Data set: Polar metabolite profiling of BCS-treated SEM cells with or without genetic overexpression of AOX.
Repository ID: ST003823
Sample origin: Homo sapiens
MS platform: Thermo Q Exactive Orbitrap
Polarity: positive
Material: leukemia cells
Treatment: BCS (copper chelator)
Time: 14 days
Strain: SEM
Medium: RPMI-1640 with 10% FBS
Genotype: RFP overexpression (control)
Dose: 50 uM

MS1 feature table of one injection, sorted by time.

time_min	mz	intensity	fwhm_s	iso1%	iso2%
5.54	417.995	2.5e5	53	-	-
5.54	140.016	1.1e5	70	-	-
5.54	86.098	5.1e4	15	-	-
5.54	90.218	4.6e4	31	-	-
5.57	103.500	2.2e5	37	-	-
5.57	413.779	1.7e5	12	-	-
5.57	810.048	7.5e4	23	-	-
5.59	413.958	2.4e5	60	-	-
5.59	414.220	1.6e5	12	-	-
5.59	582.022	1.0e5	40	-	-
5.59	198.087	7.8e4	28	-	-
5.59	362.971	6.6e4	41	-	-
5.59	164.055	6.6e4	26	-	-
5.59	314.146	6.0e4	116	-	-
5.59	79.021	5.3e4	49	-	-
5.59	235.169	4.6e4	7	-	-
5.59	384.292	4.3e4	13	-	-
5.61	350.985	1.2e5	57	-	-
5.61	212.089	4.6e4	12	-	-
5.64	180.145	5.3e4	15	-	-
5.64	120.044	4.6e4	12	-	-
5.66	192.086	1.2e5	35	-	-
5.66	511.136	7.3e4	6	-	-
5.66	320.044	6.3e4	85	-	-
5.66	173.128	5.4e4	18	-	-
5.66	413.080	5.4e4	6	-	-
5.66	133.108	5.4e4	15	-	-
5.66	123.013	5.1e4	25	-	-
5.69	528.073	4.2e5	18	20	-
5.69	454.053	4.1e5	9	27	-
5.69	535.090	2.5e5	18	25	-
5.69	309.125	2.3e5	9	-	-
5.69	403.003	2.3e5	10	-	-
5.69	398.974	2.0e5	10	-	-
5.69	239.065	1.2e5	19	-	-
5.69	285.071	1.1e5	10	-	-
5.69	160.042	1.1e5	7	-	-
5.69	581.007	1.0e5	16	-	-
5.69	182.190	8.7e4	44	-	-
5.69	394.014	8.5e4	10	-	-
5.69	304.065	7.9e4	7	-	-
5.69	276.089	7.7e4	12	-	-
5.69	260.076	7.3e4	43	-	-
5.69	188.091	7.0e4	16	-	-
5.69	242.065	6.9e4	10	-	-
5.69	209.059	6.9e4	21	-	-
5.69	171.076	6.8e4	23	-	-
5.69	103.955	5.2e4	15	-	-
5.71	159.120	3.5e5	15	-	-
5.71	153.042	3.1e5	80	-	-
5.71	382.999	2.8e5	76	-	-
5.71	348.993	2.7e5	92	-	-
5.71	438.058	2.3e5	12	19	-
5.71	631.797	2.2e5	10	-	-
5.71	329.060	1.6e5	7	-	-
5.71	141.066	1.5e5	10	-	-
5.71	124.039	1.1e5	84	-	-
5.71	139.124	1.1e5	19	-	-
5.71	338.017	7.9e4	15	-	-
5.71	216.097	7.2e4	18	-	-
5.71	215.066	7.0e4	67	-	-
5.71	745.867	6.7e4	7	-	-
5.71	197.117	4.4e4	19	-	-
5.71	438.375	3.7e4	10	-	-
5.74	352.017	5.5e5	23	-	-
5.74	150.000	1.8e5	22	-	-
5.74	353.004	1.4e5	15	-	-
5.74	672.826	1.4e5	7	-	-
5.74	697.013	1.2e5	10	-	-
5.74	256.175	9.4e4	153	-	-
5.74	122.005	9.3e4	31	-	-
5.74	201.052	9.0e4	21	-	-
5.74	302.988	8.7e4	37	-	-
5.74	359.107	5.9e4	7	-	-
5.74	354.012	5.6e4	10	-	-
5.74	382.014	5.5e4	29	-	-
5.74	191.027	5.2e4	15	-	-
5.74	344.226	4.1e4	15	-	-
5.74	114.055	4.0e4	19	-	-
5.76	275.087	4.3e5	21	-	-
5.76	271.037	2.4e5	10	-	-
5.76	209.092	2.1e5	13	-	-
5.76	293.040	1.5e5	24	-	-
5.76	363.025	9.9e4	15	-	-
5.76	252.049	9.1e4	53	-	-
5.76	123.013	7.6e4	22	-	-
5.76	162.112	4.5e4	15	-	-
5.76	109.101	4.0e4	9	-	-
5.79	215.055	3.7e5	15	-	-
5.79	287.086	2.7e5	16	-	-
5.79	266.088	1.6e5	19	-	-
5.79	163.071	1.6e5	16	-	-
5.79	760.575	1.5e5	22	-	-
5.79	289.136	9.8e4	15	-	-
5.79	313.174	7.8e4	49	-	-
5.79	193.158	7.3e4	81	-	-
5.79	192.065	7.2e4	18	-	-
5.79	611.178	7.2e4	96	-	-
5.79	151.008	7.2e4	27	-	-
5.79	400.241	7.1e4	21	-	-
